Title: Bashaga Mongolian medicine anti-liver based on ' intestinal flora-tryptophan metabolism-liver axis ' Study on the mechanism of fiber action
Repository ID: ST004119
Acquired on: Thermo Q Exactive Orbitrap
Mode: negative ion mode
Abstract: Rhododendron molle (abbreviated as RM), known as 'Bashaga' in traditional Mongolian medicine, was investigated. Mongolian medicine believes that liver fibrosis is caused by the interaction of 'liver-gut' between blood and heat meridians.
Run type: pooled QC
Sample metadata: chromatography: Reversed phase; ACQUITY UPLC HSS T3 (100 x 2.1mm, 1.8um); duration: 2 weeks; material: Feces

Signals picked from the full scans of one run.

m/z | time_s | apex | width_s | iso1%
189.8504 | 5 | 6.2e4 | 54 | -
116.9238 | 22 | 3.6e4 | 37 | -
102.9475 | 35 | 1.3e5 | 62 | -
246.8952 | 35 | 4.8e4 | 48 | -
249.9067 | 38 | 4.0e4 | 45 | -
163.9279 | 44 | 1.3e5 | 58 | -
420.8144 | 46 | 4.4e4 | 52 | -
366.7763 | 48 | 5.6e4 | 50 | -
146.9376 | 53 | 5.4e5 | 56 | -
307.8560 | 53 | 2.5e5 | 56 | -
122.8930 | 55 | 5.4e5 | 8 | -
292.8963 | 57 | 3.4e5 | 6 | -
136.8905 | 57 | 2.5e5 | 15 | -
314.8613 | 57 | 8.2e4 | 8 | -
180.9181 | 57 | 7.6e4 | 19 | -
148.9486 | 59 | 3.3e5 | 10 | -
298.8826 | 59 | 2.8e5 | 15 | -
428.8405 | 59 | 1.5e5 | 15 | -
413.8639 | 59 | 1.4e5 | 12 | -
476.9197 | 61 | 6.4e5 | 8 | -
279.9203 | 61 | 5.8e5 | 8 | 31
270.9433 | 61 | 5.3e5 | 8 | -
293.9442 | 61 | 4.5e5 | 8 | -
421.9049 | 61 | 3.6e5 | 8 | -
234.9350 | 61 | 2.9e5 | 8 | -
256.9639 | 61 | 2.2e5 | 8 | -
147.9727 | 61 | 2.2e5 | 12 | -
236.9320 | 61 | 1.9e5 | 8 | -
458.8700 | 61 | 1.8e5 | 8 | -
292.9295 | 61 | 1.6e5 | 8 | -
186.9726 | 61 | 1.5e5 | 8 | -
188.9883 | 61 | 5.8e4 | 8 | -
156.9619 | 63 | 5.2e5 | 10 | -
216.9685 | 63 | 3.5e5 | 8 | -
266.9248 | 63 | 2.3e5 | 8 | -
228.9691 | 63 | 1.7e5 | 15 | -
286.9208 | 63 | 1.2e5 | 8 | -
303.9119 | 63 | 6.2e4 | 8 | -
178.9482 | 63 | 6.1e4 | 21 | -
492.8955 | 65 | 5.6e5 | 6 | -
116.9196 | 65 | 3.9e5 | 15 | -
457.8739 | 65 | 3.3e5 | 12 | -
100.9322 | 65 | 2.8e5 | 11 | -
606.8767 | 65 | 2.6e5 | 8 | -
276.9140 | 65 | 2.0e5 | 12 | -
158.9707 | 65 | 1.3e5 | 10 | -
118.9651 | 65 | 5.2e4 | 10 | -
362.9411 | 68 | 5.9e5 | 8 | -
248.9603 | 68 | 5.8e5 | 8 | -
676.7923 | 68 | 5.7e5 | 11 | -
258.9172 | 68 | 3.3e5 | 6 | -
259.9298 | 68 | 2.5e5 | 6 | -
414.8603 | 68 | 1.1e5 | 12 | -
180.9723 | 70 | 5.2e5 | 8 | -
190.9277 | 70 | 4.6e5 | 8 | -
241.0916 | 70 | 1.6e5 | 6 | -
145.0972 | 70 | 1.4e5 | 8 | -
345.8893 | 70 | 1.2e5 | 21 | -
266.9324 | 70 | 8.9e4 | 13 | -
121.0283 | 70 | 5.8e4 | 11 | -
104.0341 | 72 | 5.0e5 | 6 | -
154.0613 | 72 | 4.9e5 | 11 | -
173.1036 | 72 | 3.9e5 | 8 | -
146.9650 | 72 | 3.6e5 | 8 | -
162.9390 | 72 | 2.4e5 | 6 | -
231.9315 | 72 | 5.7e4 | 8 | -
118.9298 | 74 | 2.5e5 | 15 | -
307.1511 | 74 | 1.0e5 | 11 | -
132.0291 | 76 | 4.8e5 | 10 | -
196.0278 | 78 | 6.0e5 | 10 | -
125.8720 | 78 | 5.7e5 | 8 | -
124.0062 | 78 | 5.6e5 | 10 | -
306.9989 | 78 | 5.6e5 | 10 | -
135.8937 | 78 | 5.3e5 | 10 | -
122.8930 | 78 | 4.8e5 | 10 | -
257.8191 | 78 | 4.2e5 | 10 | -
205.0824 | 78 | 4.1e5 | 8 | -
305.0645 | 78 | 4.0e5 | 8 | -
317.1466 | 78 | 4.0e5 | 12 | -
334.1258 | 78 | 3.9e5 | 8 | -
217.0473 | 78 | 3.9e5 | 6 | -
158.8457 | 78 | 3.8e5 | 8 | -
127.8691 | 78 | 3.8e5 | 10 | -
289.1406 | 78 | 3.8e5 | 10 | -
175.0716 | 78 | 3.5e5 | 12 | -
333.0595 | 78 | 3.4e5 | 8 | -
232.0466 | 78 | 3.4e5 | 6 | -
203.9912 | 78 | 3.3e5 | 8 | -
302.1359 | 78 | 3.1e5 | 12 | -
157.8619 | 78 | 3.1e5 | 10 | -
319.1147 | 78 | 3.0e5 | 8 | -
204.0871 | 78 | 2.9e5 | 10 | -
232.0935 | 78 | 2.9e5 | 8 | -
203.7984 | 78 | 2.8e5 | 8 | -
381.1085 | 78 | 2.8e5 | 8 | -
256.0493 | 78 | 2.8e5 | 8 | -
269.9414 | 78 | 2.6e5 | 10 | -
253.0563 | 78 | 2.6e5 | 8 | -
250.9935 | 78 | 2.5e5 | 8 | -
202.0826 | 78 | 2.5e5 | 8 | -
177.8439 | 78 | 2.5e5 | 10 | -
157.0608 | 78 | 2.5e5 | 8 | -
261.0727 | 78 | 2.4e5 | 10 | -
236.0341 | 78 | 2.3e5 | 6 | -
154.0169 | 78 | 2.3e5 | 10 | -
219.8450 | 78 | 2.2e5 | 10 | -
179.8411 | 78 | 2.1e5 | 10 | -
313.9499 | 78 | 2.0e5 | 8 | -
223.0456 | 78 | 2.0e5 | 8 | -
451.0184 | 78 | 1.9e5 | 8 | -
137.8907 | 78 | 1.9e5 | 6 | -
102.0548 | 78 | 1.9e5 | 10 | -
221.8420 | 78 | 1.9e5 | 8 | -
213.0165 | 78 | 1.8e5 | 8 | -
132.8990 | 78 | 1.7e5 | 8 | -
355.1182 | 78 | 1.7e5 | 8 | -
124.8900 | 78 | 1.6e5 | 10 | -
259.0224 | 78 | 1.5e5 | 8 | -
241.7931 | 78 | 1.5e5 | 8 | -
286.0605 | 78 | 1.4e5 | 10 | -
210.0437 | 78 | 1.4e5 | 16 | -
269.0881 | 78 | 1.2e5 | 8 | -
159.8591 | 78 | 1.2e5 | 8 | -
237.9382 | 78 | 9.5e4 | 8 | -
284.1253 | 78 | 8.5e4 | 10 | -
400.1468 | 78 | 7.6e4 | 12 | -
222.0978 | 78 | 7.0e4 | 8 | -
315.0140 | 80 | 6.1e5 | 8 | -
185.0118 | 80 | 6.0e5 | 8 | -
157.0132 | 80 | 5.3e5 | 12 | -
152.9853 | 80 | 5.1e5 | 12 | -
255.8220 | 80 | 5.0e5 | 10 | -
248.9706 | 80 | 4.2e5 | 10 | -
182.0120 | 80 | 4.0e5 | 10 | -
202.0715 | 80 | 3.2e5 | 21 | -
180.0328 | 80 | 3.2e5 | 10 | -
168.9804 | 80 | 3.0e5 | 8 | -
270.9589 | 80 | 2.8e5 | 12 | -
272.0544 | 80 | 2.8e5 | 10 | -
240.0181 | 80 | 2.7e5 | 12 | -
321.9625 | 80 | 2.4e5 | 10 | -
215.0222 | 80 | 2.3e5 | 10 | -
167.9963 | 80 | 2.3e5 | 10 | -
259.8161 | 80 | 2.3e5 | 10 | -
242.0515 | 80 | 2.0e5 | 14 | -
245.9707 | 80 | 2.0e5 | 8 | -
321.1304 | 80 | 1.9e5 | 14 | -
231.0984 | 80 | 1.9e5 | 17 | -
181.0709 | 80 | 1.7e5 | 10 | -
236.0773 | 80 | 1.4e5 | 18 | -
375.0606 | 80 | 1.4e5 | 8 | -
280.1040 | 80 | 1.3e5 | 10 | -
133.0130 | 80 | 1.3e5 | 10 | -
123.9008 | 80 | 1.2e5 | 8 | -
250.0932 | 80 | 1.2e5 | 18 | -
173.0084 | 80 | 1.1e5 | 14 | -
116.0341 | 80 | 1.0e5 | 12 | -
469.0519 | 80 | 9.8e4 | 8 | -
464.1878 | 80 | 3.6e4 | 14 | -
316.0708 | 82 | 5.7e5 | 8 | -
153.8676 | 82 | 4.7e5 | 10 | -
178.0712 | 82 | 3.3e5 | 8 | -
155.8646 | 82 | 3.3e5 | 10 | -
152.9948 | 82 | 3.0e5 | 8 | -
199.0275 | 82 | 2.9e5 | 8 | -
138.9696 | 82 | 2.9e5 | 8 | -
281.9234 | 82 | 2.6e5 | 10 | -
183.8778 | 82 | 2.4e5 | 10 | -
277.9730 | 82 | 2.3e5 | 8 | -
171.9456 | 82 | 2.3e5 | 12 | -
412.0311 | 82 | 2.2e5 | 8 | -
396.1156 | 82 | 2.0e5 | 8 | -
233.0775 | 82 | 2.0e5 | 14 | -
355.0883 | 82 | 2.0e5 | 14 | -
286.9536 | 82 | 1.8e5 | 8 | -
148.9087 | 82 | 1.8e5 | 6 | -
382.0207 | 82 | 1.5e5 | 8 | -
285.0286 | 82 | 1.4e5 | 12 | -
305.1355 | 82 | 1.1e5 | 21 | -
257.0339 | 82 | 9.5e4 | 8 | -
216.0127 | 82 | 7.8e4 | 17 | -
467.9703 | 84 | 6.3e5 | 10 | -
380.9242 | 84 | 5.4e5 | 12 | -
180.9804 | 84 | 4.7e5 | 8 | -
132.8667 | 84 | 4.6e5 | 14 | -
264.0726 | 84 | 4.3e5 | 10 | -
382.9213 | 84 | 4.1e5 | 12 | -
114.9329 | 84 | 3.5e5 | 84 | -
457.1204 | 84 | 3.4e5 | 13 | -
431.0048 | 84 | 3.1e5 | 6 | -
169.0167 | 84 | 2.8e5 | 14 | -
237.0184 | 84 | 2.8e5 | 14 | -
210.9914 | 84 | 2.7e5 | 12 | -
134.8639 | 84 | 2.5e5 | 21 | -
344.9476 | 84 | 2.5e5 | 19 | -
201.9200 | 84 | 2.3e5 | 12 | -
212.0229 | 84 | 2.0e5 | 10 | -
224.0231 | 84 | 2.0e5 | 15 | -
141.8670 | 84 | 1.9e5 | 50 | -
255.0180 | 84 | 1.6e5 | 10 | -
407.0967 | 84 | 1.5e5 | 12 | -
143.8641 | 84 | 1.3e5 | 12 | -
291.9526 | 84 | 1.2e5 | 8 | -
221.0233 | 84 | 1.1e5 | 14 | -
206.9963 | 84 | 9.5e4 | 14 | -
544.0729 | 86 | 4.1e5 | 8 | -
160.0606 | 86 | 3.5e5 | 14 | -
455.1019 | 86 | 3.4e5 | 8 | -
267.0722 | 86 | 3.3e5 | 13 | -
173.0559 | 86 | 3.1e5 | 14 | -
170.0450 | 86 | 2.9e5 | 10 | -
429.9970 | 86 | 2.9e5 | 10 | -
501.1940 | 86 | 2.7e5 | 6 | -
418.1121 | 86 | 2.3e5 | 17 | -
309.0832 | 86 | 2.1e5 | 8 | -
415.1094 | 86 | 2.0e5 | 10 | -
443.0345 | 86 | 2.0e5 | 10 | -
427.0182 | 86 | 1.9e5 | 10 | -
115.0388 | 86 | 1.6e5 | 13 | -
152.0013 | 86 | 1.5e5 | 12 | -
458.0238 | 86 | 1.5e5 | 15 | -
501.1462 | 86 | 1.3e5 | 8 | -
482.0372 | 86 | 1.3e5 | 13 | -
260.0888 | 86 | 1.3e5 | 10 | -
246.1094 | 86 | 1.1e5 | 8 | -
409.0961 | 86 | 9.9e4 | 13 | -
345.0500 | 86 | 8.7e4 | 13 | -
181.0169 | 88 | 4.4e5 | 10 | -
105.0180 | 88 | 2.8e5 | 8 | -
323.0987 | 88 | 2.5e5 | 13 | -
247.9623 | 88 | 2.3e5 | 13 | -
142.0499 | 88 | 2.2e5 | 13 | -
125.0232 | 88 | 1.7e5 | 12 | -
706.1268 | 88 | 1.7e5 | 10 | -
325.0782 | 88 | 1.3e5 | 13 | -
315.0769 | 88 | 1.3e5 | 8 | -
254.0340 | 88 | 1.1e5 | 11 | -
233.0665 | 88 | 9.4e4 | 15 | -
190.0714 | 88 | 8.4e4 | 8 | -
420.1096 | 88 | 5.7e4 | 8 | -
483.1357 | 90 | 6.0e5 | 9 | 18
489.1465 | 90 | 5.6e5 | 9 | -
711.2199 | 90 | 5.6e5 | 9 | 30
327.0934 | 90 | 5.5e5 | 15 | 11
428.1409 | 90 | 5.2e5 | 11 | 18
252.0183 | 90 | 5.0e5 | 17 | -
207.0505 | 90 | 4.9e5 | 10 | -
443.1409 | 90 | 4.8e5 | 9 | 19
237.0613 | 90 | 4.6e5 | 25 | -
383.1196 | 90 | 4.3e5 | 11 | -
473.1515 | 90 | 4.1e5 | 9 | -
440.0260 | 90 | 4.1e5 | 15 | -
486.0326 | 90 | 4.0e5 | 10 | -
238.1294 | 90 | 3.9e5 | 9 | -
282.0290 | 90 | 3.9e5 | 11 | -
247.0935 | 90 | 3.7e5 | 9 | -
301.1041 | 90 | 3.7e5 | 15 | -
307.0720 | 90 | 3.6e5 | 11 | -
274.1047 | 90 | 3.5e5 | 11 | -
335.0918 | 90 | 3.5e5 | 9 | -
481.1678 | 90 | 3.5e5 | 6 | -
210.0879 | 90 | 3.0e5 | 9 | -
253.0928 | 90 | 3.0e5 | 11 | -
220.0394 | 90 | 2.9e5 | 9 | -
173.0923 | 90 | 2.7e5 | 11 | -
827.2679 | 90 | 2.5e5 | 9 | 35
462.0927 | 90 | 2.4e5 | 13 | -
203.0668 | 90 | 2.3e5 | 15 | -
251.0771 | 90 | 2.2e5 | 13 | -
200.0671 | 90 | 2.2e5 | 15 | -
285.0222 | 90 | 2.2e5 | 9 | -
483.0997 | 90 | 2.2e5 | 9 | -
262.0569 | 90 | 2.2e5 | 11 | -
187.1082 | 90 | 2.1e5 | 9 | -
299.0984 | 90 | 2.1e5 | 9 | -
236.0232 | 90 | 2.0e5 | 9 | -
164.9854 | 90 | 2.0e5 | 6 | -
339.0936 | 90 | 2.0e5 | 11 | -
606.0742 | 90 | 1.9e5 | 15 | -
265.0566 | 90 | 1.9e5 | 17 | -
681.2090 | 90 | 1.9e5 | 11 | -
284.0446 | 90 | 1.8e5 | 17 | -
223.0820 | 90 | 1.8e5 | 9 | -
337.0781 | 90 | 1.8e5 | 9 | -
129.0182 | 90 | 1.8e5 | 23 | -
577.1623 | 90 | 1.7e5 | 6 | -
244.0938 | 90 | 1.7e5 | 15 | -
211.0277 | 90 | 1.7e5 | 17 | -
454.0055 | 90 | 1.6e5 | 17 | -
146.0560 | 90 | 1.6e5 | 9 | -
382.1360 | 90 | 1.6e5 | 11 | -
565.0475 | 90 | 1.6e5 | 15 | -
701.1910 | 90 | 1.5e5 | 19 | -
223.1084 | 90 | 1.5e5 | 11 | -
189.0622 | 90 | 1.5e5 | 9 | -
253.0024 | 90 | 1.5e5 | 13 | -
243.0986 | 90 | 1.4e5 | 9 | -
219.0506 | 90 | 1.4e5 | 11 | -
152.0108 | 90 | 1.4e5 | 9 | -
196.0721 | 90 | 1.3e5 | 9 | -
318.1307 | 90 | 1.3e5 | 9 | -
371.1196 | 90 | 1.2e5 | 9 | -
590.1658 | 90 | 1.2e5 | 9 | -
318.9997 | 90 | 1.2e5 | 13 | -
155.0453 | 90 | 1.2e5 | 9 | -
234.0617 | 90 | 1.2e5 | 15 | -
369.1053 | 90 | 1.1e5 | 15 | -
267.0183 | 90 | 1.1e5 | 6 | -
500.0714 | 90 | 1.1e5 | 11 | -
602.0792 | 90 | 1.1e5 | 13 | -
218.0666 | 90 | 1.1e5 | 19 | -
299.1360 | 90 | 1.0e5 | 9 | -
174.0400 | 90 | 1.0e5 | 11 | -
204.0509 | 90 | 1.0e5 | 8 | -
621.1879 | 90 | 1.0e5 | 11 | -
262.0933 | 90 | 1.0e5 | 13 | -
144.0292 | 90 | 1.0e5 | 13 | -
410.0152 | 90 | 1.0e5 | 11 | -
232.0396 | 90 | 1.0e5 | 9 | -
160.0241 | 90 | 1.0e5 | 16 | -
697.2036 | 90 | 9.8e4 | 11 | -
203.1032 | 90 | 9.6e4 | 9 | -
275.0888 | 90 | 9.4e4 | 15 | -
159.0289 | 90 | 9.3e4 | 13 | -
268.0499 | 90 | 9.1e4 | 15 | -
239.0228 | 90 | 8.9e4 | 19 | -
398.1305 | 90 | 8.2e4 | 9 | -
197.0217 | 90 | 8.1e4 | 15 | -
201.0876 | 90 | 8.1e4 | 6 | -
545.1726 | 90 | 7.6e4 | 9 | -
293.0883 | 90 | 7.5e4 | 9 | -
476.1258 | 92 | 4.2e5 | 11 | -
536.1473 | 92 | 3.6e5 | 11 | 25
182.0564 | 92 | 3.5e5 | 9 | -
485.1518 | 92 | 3.5e5 | 11 | -
139.0502 | 92 | 3.1e5 | 11 | -
344.0836 | 92 | 3.0e5 | 13 | -
728.2102 | 92 | 2.8e5 | 11 | 29
338.1096 | 92 | 2.7e5 | 11 | -
601.1286 | 92 | 2.4e5 | 11 | -
646.0684 | 92 | 2.1e5 | 11 | -
486.1579 | 92 | 1.9e5 | 11 | -
174.0764 | 92 | 1.8e5 | 13 | -
506.1363 | 92 | 1.7e5 | 11 | -
458.0615 | 92 | 1.6e5 | 13 | -
288.1203 | 92 | 1.4e5 | 9 | -
509.1287 | 92 | 1.4e5 | 9 | -
603.1775 | 92 | 1.2e5 | 11 | -
171.0402 | 92 | 1.2e5 | 11 | -
635.2040 | 92 | 1.1e5 | 11 | -
117.0181 | 92 | 1.0e5 | 13 | -
603.0853 | 92 | 9.9e4 | 13 | -
783.1496 | 92 | 9.1e4 | 9 | -
411.0234 | 92 | 8.6e4 | 17 | -
617.1539 | 92 | 8.1e4 | 11 | -
227.1146 | 92 | 7.1e4 | 9 | -
591.0874 | 92 | 6.4e4 | 11 | -
457.0161 | 92 | 6.1e4 | 15 | -
176.0557 | 92 | 6.0e4 | 13 | -
147.0289 | 92 | 5.4e4 | 13 | -
429.1250 | 95 | 3.7e5 | 13 | 20
591.1778 | 95 | 2.0e5 | 13 | -
386.0946 | 95 | 1.3e5 | 9 | -
242.0782 | 95 | 9.0e4 | 11 | -
168.8862 | 97 | 2.1e5 | 28 | -
187.8603 | 97 | 2.0e5 | 22 | -
189.8574 | 97 | 1.7e5 | 11 | -
216.8763 | 97 | 1.2e5 | 9 | -
241.8988 | 99 | 5.2e5 | 32 | -
214.8796 | 99 | 4.2e5 | 32 | -
209.9486 | 99 | 4.0e5 | 28 | -
146.9649 | 99 | 2.2e5 | 32 | -
191.9456 | 99 | 1.4e5 | 38 | -
289.9233 | 99 | 1.1e5 | 15 | -
116.9301 | 99 | 8.2e4 | 9 | -
255.8222 | 99 | 6.9e4 | 13 | -
129.9353 | 99 | 6.8e4 | 38 | -
213.9162 | 99 | 6.7e4 | 32 | -
303.9212 | 99 | 6.6e4 | 11 | -
193.8149 | 99 | 5.8e4 | 34 | -
219.8451 | 99 | 4.9e4 | 28 | -
159.8858 | 99 | 4.5e4 | 13 | -
322.0864 | 99 | 4.1e4 | 23 | -
237.8865 | 99 | 4.0e4 | 11 | -
305.9181 | 99 | 3.8e4 | 15 | -
221.8422 | 99 | 3.8e4 | 26 | -
466.0050 | 99 | 3.4e4 | 43 | -
328.9244 | 99 | 3.3e4 | 11 | -
174.9553 | 101 | 3.0e5 | 47 | -
287.9263 | 101 | 2.0e5 | 13 | -
207.9182 | 101 | 1.7e5 | 32 | -
225.9263 | 101 | 1.3e5 | 28 | -
173.9254 | 101 | 1.2e5 | 36 | -
163.9279 | 101 | 1.1e5 | 32 | -
201.8015 | 101 | 1.0e5 | 30 | -
224.9085 | 101 | 8.7e4 | 32 | -
251.9494 | 101 | 8.4e4 | 15 | -
220.8140 | 101 | 8.1e4 | 9 | -
163.8965 | 101 | 7.8e4 | 30 | -
196.8845 | 101 | 7.7e4 | 47 | -
